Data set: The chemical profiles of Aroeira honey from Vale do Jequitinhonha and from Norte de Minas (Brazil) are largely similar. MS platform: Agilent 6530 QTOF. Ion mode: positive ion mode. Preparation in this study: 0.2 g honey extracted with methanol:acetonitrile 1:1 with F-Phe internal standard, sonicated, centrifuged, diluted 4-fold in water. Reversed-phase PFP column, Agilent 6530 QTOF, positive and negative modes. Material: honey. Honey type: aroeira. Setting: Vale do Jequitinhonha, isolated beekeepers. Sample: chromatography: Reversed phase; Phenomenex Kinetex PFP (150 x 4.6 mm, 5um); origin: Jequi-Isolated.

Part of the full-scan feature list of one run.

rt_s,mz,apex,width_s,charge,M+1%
70,414.272,1.2e3,8,-,-
70,297.240,1.1e3,6,-,-
71,203.053,3.0e3,38,-,-
71,124.039,1.3e3,9,-,-
71,113.942,9.5e2,3,-,-
72,331.319,1.6e3,4,-,-
72,295.262,9.5e2,6,-,-
72,263.235,9.2e2,4,-,-
72,213.184,1.0e3,5,-,-
73,382.147,2.0e3,18,-,-
73,279.159,1.8e3,9,-,-
73,127.039,1.7e3,13,-,-
73,273.183,1.4e3,8,-,-
73,133.065,1.1e3,24,-,-
73,419.316,1.9e3,23,-,-
73,127.073,1.2e3,18,-,-
74,129.054,1.3e3,7,-,-
74,250.086,1.8e3,10,-,-
74,243.941,1.2e3,8,-,-
75,441.802,1.1e3,30,-,-
75,107.085,9.6e2,8,-,-
76,392.287,1.4e3,16,-,-
77,111.045,1.4e3,10,-,-
77,234.908,1.1e3,8,-,-
77,311.139,1.0e3,10,-,-
77,113.060,9.8e2,8,-,-
78,331.322,1.0e3,5,-,-
78,110.072,2.2e3,7,-,-
79,110.975,1.3e3,16,-,-
79,273.186,1.1e3,3,-,-
80,156.929,9.6e2,10,-,-
81,122.946,1.1e3,5,-,-
81,193.930,1.3e3,6,-,-
82,114.066,1.5e3,15,-,-
82,392.291,1.2e3,12,-,-
82,167.034,2.9e3,11,-,-
83,109.943,1.9e3,3,-,-
83,309.123,1.4e3,32,-,-
83,297.240,2.0e3,7,-,-
83,315.156,1.7e3,4,-,-
83,113.060,1.3e3,3,-,-
83,161.096,1.1e3,10,-,-
83,371.315,1.0e3,14,-,-
83,273.224,9.7e2,8,-,-
83,271.206,9.5e2,10,-,-
84,279.160,2.7e3,11,1,30
84,273.183,1.7e3,15,-,-
84,329.172,1.5e3,6,-,-
84,125.930,1.2e3,5,-,-
84,213.184,1.0e3,7,-,-
84,234.909,9.8e2,9,-,-
84,255.267,1.2e3,6,-,-
84,133.101,9.3e2,8,-,-
85,100.932,1.5e3,13,-,-
85,447.348,9.4e2,11,-,-
86,109.029,1.4e3,7,-,-
86,110.008,1.3e3,8,-,-
86,168.947,9.9e2,5,-,-
87,140.956,2.9e3,17,-,-
87,122.948,9.3e2,7,-,-
88,179.071,1.9e3,9,-,-
89,122.968,1.8e3,19,-,-
89,141.003,1.7e3,44,-,-
89,127.039,1.5e3,6,-,-
89,134.942,1.2e3,12,-,-
90,193.930,1.9e3,21,-,-
90,141.958,9.8e2,16,-,-
90,218.932,9.4e2,5,-,-
90,241.944,2.3e3,25,-,-
91,132.004,1.3e3,28,-,-
91,188.882,9.4e2,3,-,-
92,118.086,2.5e3,55,-,-
92,445.796,1.2e3,39,-,-
92,218.929,9.8e2,5,-,-
92,311.138,9.5e2,12,-,-
92,109.943,2.6e3,3,-,-
92,102.944,1.1e3,22,-,-
93,122.097,3.6e3,3,-,-
93,105.033,1.5e3,19,-,-
93,109.101,1.4e3,19,-,-
93,371.315,1.3e3,12,-,-
93,124.965,1.1e3,14,-,-
93,255.269,1.1e3,9,-,-
93,121.100,1.0e3,16,-,-
93,271.264,9.5e2,11,-,-
93,161.060,3.8e3,15,-,-
93,120.907,1.0e3,3,-,-
94,393.297,1.9e3,26,-,-
94,271.207,1.1e3,6,-,-
95,216.941,9.4e2,11,-,-
95,150.112,1.5e3,17,-,-
96,188.878,9.5e2,10,-,-
96,126.968,1.0e3,9,-,-
96,441.297,1.0e3,22,-,-
96,331.322,9.2e2,4,-,-
97,414.270,1.6e3,53,-,-
97,124.042,1.1e3,5,-,-
97,207.036,9.5e2,4,-,-
97,198.931,1.3e3,21,-,-
98,122.096,2.3e3,4,-,-
